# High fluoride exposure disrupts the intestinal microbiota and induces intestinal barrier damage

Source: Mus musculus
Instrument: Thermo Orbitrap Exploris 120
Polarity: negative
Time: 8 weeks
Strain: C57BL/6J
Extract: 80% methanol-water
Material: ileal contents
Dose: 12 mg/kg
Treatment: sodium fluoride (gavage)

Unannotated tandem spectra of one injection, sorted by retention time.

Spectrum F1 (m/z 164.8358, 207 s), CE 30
[164.8359,34] / [121.0293,100]

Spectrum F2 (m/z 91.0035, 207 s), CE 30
[44.9981,100]

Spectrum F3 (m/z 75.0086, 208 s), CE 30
[75.0086,100] / [72.9930,2]

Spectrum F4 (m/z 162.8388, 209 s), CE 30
[162.8387,100] / [119.0499,1] / [91.0552,1] / [79.9571,1] / [59.0137,1]

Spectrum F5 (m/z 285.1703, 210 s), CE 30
[285.1697,100] / [175.1491,1]

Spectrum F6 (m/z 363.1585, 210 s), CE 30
[363.1589,100] / [356.8277,2] / [346.1310,26] / [318.1374,4] / [317.1391,11] / [303.0591,3] / [302.1436,5] / [299.1977,2] / [287.1277,12] / [283.1526,10] /
[281.1864,31] / [264.1580,2] / [202.9284,5] / [139.0071,11] / [123.0120,10] / [107.8897,3] / [96.9600,3] / [80.9650,49] / [79.9574,6] / [61.9883,4]

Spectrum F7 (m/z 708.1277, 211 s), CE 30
[212.0016,100] / [80.9650,4]

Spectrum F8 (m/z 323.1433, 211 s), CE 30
[293.1044,5] / [285.1702,100] / [244.0437,7] / [241.1088,8] / [223.1344,12] / [151.0072,7] / [96.9600,6] / [80.9652,23] / [79.9573,11]

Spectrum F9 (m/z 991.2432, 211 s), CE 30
[348.0854,100] / [330.0758,6] / [314.0985,14] / [296.0880,13]

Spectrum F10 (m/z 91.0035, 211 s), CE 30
[44.9981,100]

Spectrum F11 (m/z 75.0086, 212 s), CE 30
[75.0086,100] / [72.9930,1]

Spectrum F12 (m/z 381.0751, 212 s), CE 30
[256.1166,100] / [255.1134,43] / [241.0934,4] / [80.9651,21] / [79.9572,26]

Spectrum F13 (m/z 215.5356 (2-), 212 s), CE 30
[351.1091,12] / [350.1051,91] / [350.0516,6] / [335.0239,13] / [227.3045,4] / [215.5362,4] / [197.1178,6] / [197.0816,6] / [171.1023,18] / [155.0714,4] /
[153.0922,9] / [141.0556,7] / [125.8739,5] / [81.9530,7] / [80.9651,100] / [79.9573,67] / [74.0246,4] / [73.0295,8] / [59.0139,9]

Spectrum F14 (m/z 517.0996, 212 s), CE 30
[437.2172,6] / [436.2217,4] / [370.0679,100] / [336.0807,16] / [292.0911,7] / [239.0681,5]

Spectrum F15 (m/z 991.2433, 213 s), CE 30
[350.0849,30] / [349.0888,47] / [348.0858,100] / [330.0760,6] / [315.1027,7] / [314.0981,17] / [297.0907,5] / [296.0877,17] / [160.0072,4] / [143.0460,7]

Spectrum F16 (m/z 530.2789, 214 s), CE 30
[530.2778,100] / [80.9649,1] / [58.9209,4]

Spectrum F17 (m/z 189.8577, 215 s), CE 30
[189.8575,15] / [161.8760,8] / [146.0608,21] / [143.8649,100] / [102.9486,7] / [61.9883,6]

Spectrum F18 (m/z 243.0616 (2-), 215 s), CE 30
[405.1569,5] / [243.0587,6] / [225.1127,86] / [204.0253,10] / [199.1330,11] / [181.1228,100] / [181.0871,63] / [171.1024,7] / [163.1125,50] / [151.0760,10] /
[80.9651,66] / [79.9573,13]

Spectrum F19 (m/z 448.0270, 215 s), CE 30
[412.0513,16] / [376.0737,100] / [80.9652,8]

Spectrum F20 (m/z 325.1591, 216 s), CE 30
[307.1027,4] / [289.8839,8] / [289.1920,6] / [287.1859,100] / [287.1464,6] / [245.8946,12] / [201.9043,4] / [199.1341,4] / [141.0019,5] / [125.0076,5] /
[99.0451,13] / [80.9651,16] / [79.9570,17]

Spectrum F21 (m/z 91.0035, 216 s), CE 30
[44.9981,100]

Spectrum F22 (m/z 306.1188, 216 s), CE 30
[219.1416,6] / [96.9599,5] / [80.9651,14] / [79.9572,36] / [61.9882,100]

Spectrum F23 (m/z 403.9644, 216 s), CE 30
[367.9883,24] / [332.0110,100] / [330.0152,4] / [162.0224,24] / [160.8418,7] / [125.8731,6] / [124.0072,12] / [80.9652,6]

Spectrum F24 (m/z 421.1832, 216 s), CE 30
[421.1775,39] / [406.1589,10] / [357.1842,100] / [315.1770,10] / [315.1347,6] / [312.2047,5] / [311.1968,7] / [269.1501,5] / [80.9652,4]

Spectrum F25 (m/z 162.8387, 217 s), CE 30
[162.8386,100] / [119.0499,1] / [91.0552,2] / [59.0137,1]

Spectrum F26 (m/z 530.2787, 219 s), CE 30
[530.2780,100] / [124.0072,1] / [58.9210,4]

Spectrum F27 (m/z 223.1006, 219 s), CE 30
[223.1006,100] / [196.0071,4] / [176.8549,1] / [176.8372,7] / [144.0447,2] / [122.1623,1] / [119.9863,1] / [96.9598,2] / [89.0243,1] / [80.9651,6] /
[79.9572,9]

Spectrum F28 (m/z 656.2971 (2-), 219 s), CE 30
[1268.5947,8] / [1267.5928,12] / [1107.5442,5] / [1106.5430,51] / [1105.5410,100] / [1088.5325,5] / [1087.5312,9] / [974.5040,6] / [973.4992,15] / [633.7943,22] /
[633.2927,35] / [552.7684,16] / [552.2668,30] / [221.0665,5] / [161.0452,11]

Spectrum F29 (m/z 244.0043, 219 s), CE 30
[244.0043,38] / [226.1160,19] / [225.1129,23] / [204.0505,4] / [204.0258,100] / [182.1463,5] / [182.1263,58] / [182.0910,27] / [181.1229,74] / [181.0871,42] /
[164.1154,18] / [163.1124,31] / [80.9651,28] / [79.9572,48]

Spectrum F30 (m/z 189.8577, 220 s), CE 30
[172.0401,5] / [146.0608,100] / [143.8648,19]

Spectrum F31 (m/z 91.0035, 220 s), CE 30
[44.9981,100]

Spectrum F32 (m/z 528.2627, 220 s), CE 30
[528.2623,100] / [260.1416,1] / [154.0617,1] / [124.0070,1] / [114.0562,1]

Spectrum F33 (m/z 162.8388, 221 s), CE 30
[162.8386,100] / [119.0501,1] / [91.0552,9] / [73.0293,1] / [59.0137,1]

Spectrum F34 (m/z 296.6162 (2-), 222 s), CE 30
[496.2731,3] / [296.6161,100] / [253.1454,1] / [235.1332,1] / [227.3155,1] / [143.9006,1] / [96.9599,4] / [80.9650,2] / [79.9572,2]

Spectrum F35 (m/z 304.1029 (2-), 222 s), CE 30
[576.5403,13] / [510.2488,21] / [446.2670,12] / [241.1072,100] / [227.3102,16] / [176.0175,26] / [175.0789,20] / [167.3154,11] / [155.2061,11] / [155.0716,12] /
[146.5080,11] / [129.0882,10] / [96.9601,37] / [84.8236,12] / [80.9651,70] / [79.9575,64]

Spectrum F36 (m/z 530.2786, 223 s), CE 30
[530.2776,100] / [154.0619,1] / [124.0071,1] / [80.9653,1] / [58.9209,4]

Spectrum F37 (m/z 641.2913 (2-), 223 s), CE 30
[1238.5851,14] / [1237.5833,24] / [974.5023,26] / [973.4995,55] / [553.2643,5] / [552.7677,55] / [552.2668,100]

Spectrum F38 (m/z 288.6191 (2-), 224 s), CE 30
[538.1682,1] / [497.2019,1] / [480.2749,3] / [316.6132,1] / [304.9069,1] / [288.6189,100] / [271.1550,3] / [207.1016,2] / [142.1612,1] / [96.9600,3] /
[85.0294,5] / [80.9649,7] / [79.9574,5]

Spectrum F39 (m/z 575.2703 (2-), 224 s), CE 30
[1106.5493,12] / [1105.5391,19] / [944.4936,44] / [943.4877,100] / [925.4738,6] / [811.4491,8] / [575.2634,11] / [552.7672,18] / [552.2671,35] / [471.7429,11] /
[471.2403,25] / [161.0447,11]

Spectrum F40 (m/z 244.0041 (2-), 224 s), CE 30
[408.0493,14] / [244.0043,69] / [204.5273,29] / [204.0258,100] / [96.9598,6] / [89.2840,5] / [82.9611,4] / [80.9651,38] / [79.9573,49] / [74.0247,20]

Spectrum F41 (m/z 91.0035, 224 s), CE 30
[44.9981,100]

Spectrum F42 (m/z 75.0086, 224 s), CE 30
[75.0086,100] / [72.9930,1]

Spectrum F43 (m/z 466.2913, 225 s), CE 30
[466.2971,100] / [449.2813,5] / [448.2808,80] / [430.2708,63] / [386.2829,5] / [367.2065,4] / [366.2584,5] / [366.2021,95] / [348.1923,43] / [330.1840,5] /
[294.1835,19] / [276.2059,4] / [276.1711,59] / [269.0460,4] / [194.0937,43] / [171.1029,5] / [154.0620,39] / [80.9652,9] / [61.9886,5]

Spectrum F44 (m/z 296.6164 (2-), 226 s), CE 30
[497.2738,1] / [496.2731,4] / [296.6161,100] / [253.1431,1] / [96.9598,4] / [80.9651,1] / [79.9573,1]

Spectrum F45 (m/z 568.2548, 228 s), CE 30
[500.2674,100]

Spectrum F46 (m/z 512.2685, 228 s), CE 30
[512.2676,100] / [476.0817,3] / [423.3891,1] / [373.3610,1] / [275.1465,1] / [208.9751,1] / [154.0621,2] / [56.9197,4]

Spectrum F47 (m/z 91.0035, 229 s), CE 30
[44.9981,100]

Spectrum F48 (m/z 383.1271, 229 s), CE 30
[258.1686,100] / [257.1656,35] / [125.0800,12] / [124.0766,28] / [124.0075,5] / [80.9651,18] / [79.9573,11]

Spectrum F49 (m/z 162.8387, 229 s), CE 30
[162.8387,100] / [119.0504,1] / [91.0552,8] / [59.0138,1]

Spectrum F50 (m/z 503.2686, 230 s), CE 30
[503.2728,100] / [96.9603,1] / [80.9651,1] / [55.9201,3] / [55.9158,1]

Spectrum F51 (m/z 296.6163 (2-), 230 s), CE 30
[497.2755,1] / [496.2724,3] / [296.6159,100] / [253.1437,1] / [96.9599,3] / [80.9652,1]

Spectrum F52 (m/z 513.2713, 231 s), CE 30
[513.2706,100] / [337.2025,1] / [57.0311,4] / [57.0273,1] / [56.9194,1]

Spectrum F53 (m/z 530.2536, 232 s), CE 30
[448.2804,100] / [154.0620,28] / [80.9651,11] / [58.9209,53] / [58.9168,7]

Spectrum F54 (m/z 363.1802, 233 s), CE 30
[363.1805,19] / [284.0641,7] / [283.0603,100] / [268.0371,5]

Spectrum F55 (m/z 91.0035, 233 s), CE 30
[44.9981,100]

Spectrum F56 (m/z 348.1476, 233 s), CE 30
[348.1484,46] / [269.0450,44] / [155.0709,8] / [124.0071,100]

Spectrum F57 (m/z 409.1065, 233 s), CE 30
[391.2094,6] / [377.0817,21] / [363.1791,18] / [329.1018,32] / [327.2104,10] / [327.1347,100] / [313.1184,38] / [285.0292,6] / [269.1286,18] / [204.0648,7] /
[203.0583,32] / [189.0429,8] / [152.9954,45] / [96.9598,4] / [80.9650,90] / [79.9569,12] / [78.9588,9] / [61.9879,12]

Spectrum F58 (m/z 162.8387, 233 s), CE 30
[162.8387,100] / [119.0499,2] / [91.0552,3] / [73.0294,1] / [59.0137,1]

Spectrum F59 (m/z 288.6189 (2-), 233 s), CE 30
[514.5959,1] / [481.2847,1] / [480.2766,3] / [475.9742,1] / [288.6189,100] / [244.1625,2] / [228.3877,1] / [226.1513,1] / [222.9809,1] / [129.0918,2] /
[116.0351,1] / [97.0656,2] / [96.9598,4] / [80.9651,3] / [79.9574,2] / [75.0084,1]

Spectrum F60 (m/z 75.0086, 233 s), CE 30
[75.0086,100] / [72.9931,1]

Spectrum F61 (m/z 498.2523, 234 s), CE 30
[498.2503,100] / [55.3622,4]

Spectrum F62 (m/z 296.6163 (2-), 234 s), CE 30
[498.2737,8] / [497.2753,34] / [496.2722,11] / [298.1167,100] / [296.6165,74] / [96.9599,40] / [80.9650,5]

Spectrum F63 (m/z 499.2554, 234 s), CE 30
[499.2538,100] / [373.2032,1]
